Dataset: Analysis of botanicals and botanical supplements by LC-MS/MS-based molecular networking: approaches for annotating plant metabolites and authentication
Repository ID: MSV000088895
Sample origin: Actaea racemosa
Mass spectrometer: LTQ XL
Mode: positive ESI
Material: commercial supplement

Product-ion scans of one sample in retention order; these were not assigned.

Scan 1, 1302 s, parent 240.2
71.0	5
81.0	19
82.9	20
85.0	9
91.0	2
94.9	73
97.0	10
109.0	100
123.0	17
165.2	15
169.2	4
183.1	94
207.1	5
208.1	4
212.2	8
221.2	4
222.0	2
240.3	44

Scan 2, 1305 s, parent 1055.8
680.4	19
723.4	18
785.8	31
858.7	22
924.7	20
995.7	17
996.8	16
1008.8	27
1014.8	26
1017.3	22
1023.7	19
1037.7	100
1038.5	26
1039.7	27
1042.4	26
1043.4	35
1046.4	66
1055.9	62

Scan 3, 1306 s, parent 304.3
90.9	12
212.2	100
240.2	4
241.3	9
242.2	24
243.3	4
281.9	2
286.2	3

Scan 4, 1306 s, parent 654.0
292.9	37
308.7	36
332.3	38
467.7	32
504.6	38
569.3	32
584.9	79
593.4	44
594.3	40
595.2	50
596.4	44
621.6	37
623.1	100
625.4	86
626.4	35
635.4	87
636.5	35
640.4	60

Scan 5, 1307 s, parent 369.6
183.0	13
223.1	13
239.1	10
255.1	11
265.6	15
286.2	96
295.2	13
301.1	24
304.2	100
309.0	23
311.1	17
312.0	11
313.0	14
332.8	17
337.1	46
338.3	10
351.2	35
360.8	56

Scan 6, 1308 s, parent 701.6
537.4	1
551.3	2
569.4	3
583.4	2
623.5	3
639.4	3
640.5	29
641.5	100
642.6	18
671.5	3
683.5	9
684.6	2
685.6	1
701.6	21

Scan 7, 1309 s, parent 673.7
351.3	18
497.4	16
515.3	14
541.5	13
557.3	51
558.2	24
581.8	14
587.5	52
600.7	13
611.5	78
613.0	13
615.6	21
631.0	14
643.4	100
644.6	13
655.6	35
656.6	15
673.7	15

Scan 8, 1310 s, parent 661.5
415.6	8
433.4	16
451.3	11
510.5	40
511.5	10
526.3	18
527.4	7
528.4	20
529.5	12
543.3	12
544.4	94
545.5	19
601.5	100
602.4	20
630.7	12
642.4	34
643.5	20
661.5	27

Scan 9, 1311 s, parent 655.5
505.5	41
553.5	26
567.4	19
568.6	60
571.6	32
583.5	82
596.4	86
597.5	36
598.3	17
609.5	26
611.5	19
612.8	20
625.4	42
628.7	72
637.6	100
638.6	35
646.7	21
655.6	60

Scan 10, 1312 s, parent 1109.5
659.3	22
832.8	27
946.8	21
979.2	56
993.4	26
1020.1	53
1031.0	45
1066.6	28
1070.4	20
1078.5	52
1080.3	47
1083.8	25
1086.0	20
1087.7	19
1089.0	38
1091.0	33
1091.8	100
1102.7	50

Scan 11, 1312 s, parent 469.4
201.0	3
293.3	3
351.4	4
379.4	13
397.3	10
411.4	3
415.4	4
423.4	8
425.5	5
432.9	4
433.5	31
437.5	3
439.4	4
450.3	5
451.4	100
452.5	3
459.6	4
460.8	5

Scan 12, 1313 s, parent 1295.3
657.6	37
658.7	36
659.4	100
660.5	88
996.3	31
1218.5	43
1228.9	29
1233.9	25
1247.2	21
1248.8	21
1263.6	49
1269.1	35
1271.2	32
1277.2	37
1278.1	26
1280.6	25
1281.2	55
1291.7	23

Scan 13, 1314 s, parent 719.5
457.4	4
526.6	3
569.4	3
587.5	7
597.5	3
601.5	6
602.4	3
615.4	12
641.5	34
642.6	4
657.7	7
658.5	29
659.5	59
660.6	19
661.6	6
675.5	40
701.5	100
702.5	3

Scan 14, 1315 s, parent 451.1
245.2	6
335.3	6
349.3	8
351.5	6
363.3	13
377.3	6
379.3	8
381.3	6
391.3	12
393.3	12
405.4	7
415.4	14
418.4	5
419.4	9
432.4	13
433.5	75
441.3	100
442.0	25

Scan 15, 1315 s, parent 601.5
225.3	4
245.2	9
263.3	8
335.3	6
349.4	5
353.4	5
377.4	5
379.5	4
395.2	4
405.6	5
415.5	5
433.3	43
451.5	88
469.4	100
565.5	6
583.0	5
583.6	38
584.5	4

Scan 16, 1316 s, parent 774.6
286.2	85
304.2	100
435.4	8
453.3	8
655.4	6
659.6	10
660.6	6
661.9	8
684.6	48
685.7	20
713.6	20
714.5	16
715.5	41
717.5	10
755.7	8
756.6	25
757.6	13
774.6	12

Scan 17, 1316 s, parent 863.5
641.6	3
659.5	1
671.5	2
701.5	3
802.6	14
803.5	100
804.5	32
816.9	1
845.4	1

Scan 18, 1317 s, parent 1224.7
789.3	37
922.5	41
992.7	30
1108.0	64
1142.5	33
1152.5	47
1167.7	60
1178.1	78
1179.7	35
1189.3	100
1201.5	44
1202.6	65
1204.0	75
1206.7	55
1209.1	84
1210.4	48
1212.0	56
1213.0	39

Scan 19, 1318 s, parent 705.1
435.4	2
491.4	2
507.4	2
554.5	4
555.5	3
568.4	3
571.7	2
572.6	8
573.5	7
626.5	9
627.5	6
644.5	52
645.6	17
657.5	8
661.2	2
686.5	100
687.6	34
695.4	2

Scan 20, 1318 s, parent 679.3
285.2	16
370.0	11
433.4	27
446.4	14
511.5	11
529.3	25
546.0	12
547.5	14
589.3	12
618.3	12
619.3	21
647.7	12
657.5	12
659.5	100
660.5	28
661.3	47
662.7	14
664.9	12

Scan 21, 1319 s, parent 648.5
278.2	31
334.6	39
502.5	24
506.4	22
507.3	21
534.3	18
585.0	20
587.4	100
588.8	32
589.6	21
625.6	19
626.6	19
629.6	29
630.6	38
631.5	33
634.3	25
638.9	20
648.3	82

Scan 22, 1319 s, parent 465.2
201.3	18
277.3	18
321.4	26
355.7	21
377.3	19
379.4	17
405.3	70
406.4	27
407.3	59
429.3	20
432.3	19
433.3	34
434.3	20
435.0	18
446.6	37
447.4	100
455.5	31
456.5	43

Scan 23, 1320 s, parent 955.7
701.2	10
702.4	10
732.8	7
733.6	17
771.5	7
779.5	15
792.4	23
793.6	100
851.3	7
856.0	9
864.4	13
865.2	7
877.7	9
888.1	7
895.5	9
909.3	24
937.6	14
945.8	21

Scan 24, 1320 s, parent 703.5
527.3	3
553.4	5
567.5	2
571.4	6
572.5	2
585.6	2
607.6	3
624.7	3
625.5	9
626.5	2
641.5	6
642.5	51
643.5	42
644.6	6
659.6	2
685.5	100
686.6	24
703.6	2

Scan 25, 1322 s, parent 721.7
467.4	10
507.5	11
525.5	9
569.3	39
570.3	17
571.4	16
587.4	14
597.3	13
599.4	16
627.3	100
628.5	29
644.8	22
645.4	14
657.4	38
658.5	14
661.6	14
675.3	37
703.4	18

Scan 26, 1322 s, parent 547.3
239.1	16
303.2	14
309.3	8
311.3	15
329.3	12
335.4	14
361.2	24
379.3	86
396.1	9
397.4	100
425.6	9
479.2	8
489.5	10
514.4	10
515.5	13
528.5	10
529.4	59
537.4	18

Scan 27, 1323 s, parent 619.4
245.2	19
257.2	5
335.3	5
363.3	7
379.3	18
393.4	8
397.3	48
411.4	11
415.3	16
433.3	76
451.4	100
469.4	17
487.3	29
529.5	49
543.3	11
547.4	7
583.5	31
601.3	24

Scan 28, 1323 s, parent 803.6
623.4	8
641.5	64
642.6	24
660.5	10
671.6	6
685.6	5
699.6	6
718.5	5
742.7	10
743.6	100
744.6	7
745.6	7
773.0	6
784.8	7
785.5	13
793.6	5
794.7	5
803.6	74

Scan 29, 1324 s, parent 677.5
431.4	16
467.3	35
485.4	25
497.4	22
527.5	16
541.4	22
599.2	18
609.2	19
617.4	23
631.1	19
645.5	25
646.4	22
647.4	19
656.1	16
657.5	17
658.6	54
659.5	100
660.5	43

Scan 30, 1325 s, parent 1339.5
659.4	59
660.6	100
701.4	40
702.4	38
749.5	18
872.1	24
1234.0	34
1263.4	20
1289.8	23
1301.1	19
1310.6	32
1319.6	66
1322.0	20
1324.1	19
1325.7	18
1331.8	55
1332.8	21
1339.3	27

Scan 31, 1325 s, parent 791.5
287.0	7
509.3	16
510.4	7
527.5	50
528.6	11
658.8	8
659.5	35
660.6	15
675.5	100
676.5	25
685.6	8
731.6	18
744.5	29
745.5	13
761.7	8
772.7	24
773.6	13
791.6	33

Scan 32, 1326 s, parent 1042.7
625.7	53
659.6	41
819.7	42
880.6	81
881.6	41
904.5	30
909.3	47
937.7	49
954.3	56
961.5	35
981.8	62
982.6	100
1000.0	38
1001.3	40
1008.6	33
1016.9	54
1024.6	51
1026.6	35

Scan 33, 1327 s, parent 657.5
507.3	28
525.5	26
541.4	22
567.4	12
573.5	34
585.5	24
596.5	21
597.7	17
599.3	31
611.5	43
627.5	30
628.5	28
629.5	33
638.6	20
639.6	98
640.4	11
642.4	38
657.5	100

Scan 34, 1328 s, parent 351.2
221.0	5
235.1	39
253.2	12
263.2	19
265.4	5
273.3	6
277.2	9
281.2	49
285.0	4
291.2	14
293.2	40
307.3	7
308.3	7
315.3	9
319.2	42
321.0	5
323.4	9
333.3	100

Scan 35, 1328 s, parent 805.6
624.6	2
625.5	15
626.5	4
642.5	5
643.6	5
673.7	2
684.5	4
686.5	2
689.6	2
701.4	2
744.4	100
745.5	30
747.6	2
774.7	3
786.5	7
787.5	8
788.5	2
805.6	2

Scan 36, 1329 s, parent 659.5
225.1	4
509.5	26
510.4	7
525.4	5
527.5	18
543.4	70
544.5	21
569.5	5
598.5	4
599.5	11
601.4	12
611.4	4
628.5	4
629.6	12
640.7	14
641.5	21
642.6	9
659.4	100

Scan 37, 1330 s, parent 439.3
251.3	35
259.0	25
265.2	32
297.3	25
307.2	33
321.0	21
335.2	35
347.2	27
351.3	42
371.1	55
377.2	21
379.4	61
381.3	33
385.0	22
406.5	60
407.3	100
420.4	38
421.4	92

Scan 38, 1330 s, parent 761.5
643.6	4
683.4	2
700.6	9
701.5	25
703.4	30
715.5	1
729.4	1
743.4	100
744.6	5

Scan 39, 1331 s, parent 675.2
429.4	35
465.5	31
512.4	22
543.3	19
597.5	28
599.4	20
600.6	54
611.4	19
612.6	24
614.6	19
615.5	72
617.3	34
631.6	18
642.4	23
645.5	69
656.5	31
657.5	100
659.8	37

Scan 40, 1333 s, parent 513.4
295.2	6
309.4	9
353.5	13
363.4	18
365.3	8
379.4	7
381.3	29
397.2	6
399.3	13
417.4	25
435.3	77
444.8	7
453.0	35
453.6	81
477.3	11
481.4	10
482.4	8
495.4	100

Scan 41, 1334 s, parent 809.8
538.2	1
629.5	100
630.5	28
647.5	10
648.5	2
692.5	1
719.5	12
720.6	5
721.2	1
732.5	3
741.6	3
750.1	9
750.7	10
763.3	1
779.6	2
791.6	9
792.6	5
809.8	2

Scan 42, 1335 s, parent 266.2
136.9	39
152.2	20
153.1	22
183.1	15
207.1	60
207.8	24
218.0	20
219.4	42
221.3	25
223.1	41
231.8	22
233.0	18
234.2	29
236.2	20
247.2	43
248.1	58
250.8	100
266.3	24

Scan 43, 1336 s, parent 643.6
336.1	3
451.2	2
493.4	6
497.3	2
511.1	2
555.3	2
567.6	4
583.4	7
585.4	100
586.6	26
599.5	2
611.5	2
613.7	5
625.5	32
626.5	7
627.7	23
628.5	10
643.5	3

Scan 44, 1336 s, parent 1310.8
658.7	38
867.2	26
964.0	22
1157.9	23
1174.2	21
1184.7	42
1223.9	24
1241.7	25
1283.2	95
1287.5	100
1288.3	26
1290.4	50
1291.9	26
1292.8	82
1293.7	46
1297.8	65
1300.2	40
1305.1	35

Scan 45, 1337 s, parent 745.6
613.3	3
614.5	1
625.5	4
626.5	1
627.5	10
628.6	2
649.5	3
667.5	11
668.6	3
684.7	11
685.6	100
686.5	36
726.7	1
727.6	10
728.5	1
745.6	3

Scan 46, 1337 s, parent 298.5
156.2	3
158.1	75
159.2	4
184.1	3
186.2	100
187.1	8
238.1	1
239.3	8
253.3	1
266.2	2
270.1	2
280.2	5
284.3	2
298.4	34

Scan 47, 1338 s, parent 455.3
211.0	76
245.2	5
267.1	100
285.4	5
367.2	6
381.4	6
382.4	7
387.0	5
395.3	6
399.4	4
408.9	7
418.4	5
423.3	14
424.8	4
426.3	4
433.2	7
436.3	40
437.4	27

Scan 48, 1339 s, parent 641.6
287.0	16
485.4	13
491.3	25
497.4	13
543.6	12
551.3	10
553.4	9
569.5	10
581.5	52
583.6	46
584.5	19
609.5	10
610.3	11
611.4	22
623.6	48
624.7	14
625.4	9
641.4	100

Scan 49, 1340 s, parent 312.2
187.9	25
248.0	37
251.2	29
252.2	29
253.1	63
256.4	56
265.2	26
266.2	98
267.1	31
270.3	41
271.2	45
276.3	29
279.3	76
280.1	100
293.3	99
294.0	75
295.0	24
297.2	58

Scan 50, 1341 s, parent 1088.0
703.3	14
763.5	24
835.1	26
907.4	15
948.2	14
1027.9	54
1036.4	13
1041.4	24
1049.6	21
1053.5	21
1055.3	50
1064.3	26
1067.1	32
1067.7	14
1068.6	24
1069.8	100
1070.7	50
1073.5	19

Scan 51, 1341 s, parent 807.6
626.5	19
627.5	100
628.6	23
644.5	15
645.5	78
646.5	16
717.5	23
718.5	18
739.4	16
746.7	15
747.6	15
748.6	25
749.6	21
761.5	27
788.5	14
789.5	34
790.6	18
807.7	37

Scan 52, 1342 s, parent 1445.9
973.6	11
1210.8	8
1265.4	9
1316.2	30
1322.7	18
1340.8	20
1370.4	15
1385.3	13
1392.8	28
1399.2	12
1409.3	17
1412.8	13
1416.3	100
1417.0	28
1421.7	47
1427.0	56
1429.2	57
1433.7	17

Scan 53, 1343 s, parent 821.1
251.3	19
641.4	54
659.3	62
662.1	17
686.6	44
701.6	63
704.7	46
717.4	16
761.3	100
763.6	21
775.3	21
788.2	27
789.6	20
790.7	19
802.7	55
803.7	37
804.5	16
812.7	37

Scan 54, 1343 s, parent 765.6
633.4	3
641.4	3
643.5	11
647.5	5
659.4	16
660.7	6
661.5	1
676.6	2
677.2	3
687.6	1
697.4	4
701.5	8
703.6	2
705.4	21
719.4	100
720.5	4
733.4	2
747.5	14

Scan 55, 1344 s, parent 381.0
235.4	20
281.2	15
293.3	34
306.3	14
319.3	12
321.2	43
322.3	12
323.3	22
338.3	21
339.2	31
348.2	21
349.3	85
351.2	27
360.3	87
360.9	12
362.4	56
363.3	100
369.1	29

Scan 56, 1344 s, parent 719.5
568.4	8
571.5	3
627.6	4
640.4	7
641.4	14
658.4	71
659.4	100
660.5	5
661.5	7
673.5	3
675.0	5
675.8	4
686.4	8
687.6	3
689.5	4
700.7	31
701.5	88
712.5	4

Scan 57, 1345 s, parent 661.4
379.3	7
397.4	8
433.3	23
451.4	36
511.6	8
529.4	9
544.4	12
571.4	14
582.4	7
583.5	16
600.7	7
601.5	11
603.5	10
625.4	6
630.5	8
642.7	22
643.4	100
644.5	26

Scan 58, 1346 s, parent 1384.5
643.6	5
685.7	1
686.8	1
701.6	14
702.6	15
703.5	100
704.6	11
705.6	2
954.3	2
978.4	1
1032.7	6
1293.1	1
1342.4	2
1358.5	3
1369.8	2
1375.5	1

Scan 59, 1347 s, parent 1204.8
797.6	18
924.9	39
965.5	46
1118.7	23
1137.0	25
1153.6	63
1158.0	42
1175.2	38
1177.1	59
1180.0	24
1181.0	34
1182.4	52
1184.8	100
1187.3	34
1190.5	48
1191.9	47
1193.5	18
1199.3	24

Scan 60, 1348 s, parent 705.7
572.5	3
573.5	5
585.6	1
586.5	2
587.5	5
626.5	2
627.5	10
628.5	1
643.5	6
644.5	17
645.5	100
646.5	15
647.5	14
648.6	2
685.4	1
686.7	5
687.5	52
688.6	8

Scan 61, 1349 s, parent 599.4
293.4	2
309.4	2
311.2	2
347.3	3
349.4	4
361.2	2
377.3	3
379.5	2
395.2	4
413.4	2
431.4	20
449.3	100
467.3	15
469.5	3
497.3	3
529.6	3
567.4	2
581.4	20

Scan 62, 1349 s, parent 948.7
517.0	19
699.8	24
725.5	20
758.6	35
830.0	25
832.3	24
872.5	24
880.7	42
886.7	24
888.0	80
888.7	100
889.7	83
902.2	58
910.9	35
925.2	43
928.8	19
929.6	21
930.6	48

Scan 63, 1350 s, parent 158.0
56.9	3
102.0	100
116.0	8
125.9	41
158.1	21

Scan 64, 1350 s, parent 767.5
639.5	2
699.5	100
700.6	2
706.5	3
720.4	10
721.6	11
748.5	2

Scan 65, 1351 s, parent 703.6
571.4	11
572.6	1
585.4	5
586.5	2
624.7	2
625.6	13
626.5	2
641.8	3
642.7	19
643.5	70
644.5	10
645.5	31
646.5	8
685.5	100
686.5	11
702.0	1

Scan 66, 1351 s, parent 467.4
293.3	8
309.2	7
319.3	7
337.3	13
349.2	13
365.3	8
377.3	7
379.3	9
393.3	8
395.5	9
407.3	17
409.2	7
423.5	7
431.4	29
435.3	14
437.2	14
448.8	12
449.5	100

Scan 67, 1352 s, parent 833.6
509.4	49
510.5	10
623.5	14
657.5	3
683.5	4
701.5	56
702.6	22
717.5	100
718.5	31
755.6	3
771.7	3
772.9	20
773.6	98
774.5	30
775.4	3
803.7	3
815.5	6
833.6	26

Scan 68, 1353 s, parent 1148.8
704.2	22
957.4	25
986.6	27
1016.0	36
1068.1	40
1080.2	21
1083.1	32
1085.1	40
1086.0	28
1102.1	47
1112.6	28
1114.2	49
1115.3	37
1126.1	100
1128.2	38
1130.9	94
1135.0	32
1144.8	50

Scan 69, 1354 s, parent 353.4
182.8	4
195.0	7
197.1	3
209.1	3
213.2	3
235.1	17
237.1	13
253.1	5
262.1	7
263.0	4
265.2	14
269.0	5
293.2	10
295.2	34
317.3	7
321.3	55
335.2	100
353.2	11

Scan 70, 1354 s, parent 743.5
611.5	3
623.5	4
624.5	2
625.5	3
665.5	5
682.4	32
683.4	100
684.5	18
685.6	2
699.5	2
704.7	2
713.0	3
713.9	2
720.5	8
721.1	2
725.4	15
726.5	3
743.7	2

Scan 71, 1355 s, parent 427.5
185.0	41
203.1	14
255.3	18
297.1	17
315.2	15
353.3	57
359.0	20
367.3	46
369.3	25
377.2	18
381.0	22
383.2	24
391.3	35
395.3	100
396.8	34
409.3	93
412.3	71
413.3	19

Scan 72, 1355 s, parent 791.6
611.5	100
612.6	29
629.4	17
641.5	17
659.7	8
704.6	8
719.6	7
730.6	10
731.6	17
744.4	7
745.7	8
746.5	9
761.2	14
762.1	9
772.4	8
773.5	15
782.8	6
791.5	9

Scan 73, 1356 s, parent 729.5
571.5	4
625.5	75
626.5	11
638.5	5
639.5	4
661.6	5
667.4	4
668.9	14
669.5	44
670.5	11
685.5	100
686.6	21
699.4	24
700.5	19
701.5	12
710.5	4
711.5	4
729.6	7

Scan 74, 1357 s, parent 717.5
267.1	6
567.5	3
585.5	4
598.5	2
627.6	4
639.5	6
645.6	2
646.5	2
656.3	91
657.4	100
658.5	12
659.5	4
684.5	3
685.4	4
698.6	4
699.6	28
700.5	5
717.6	2
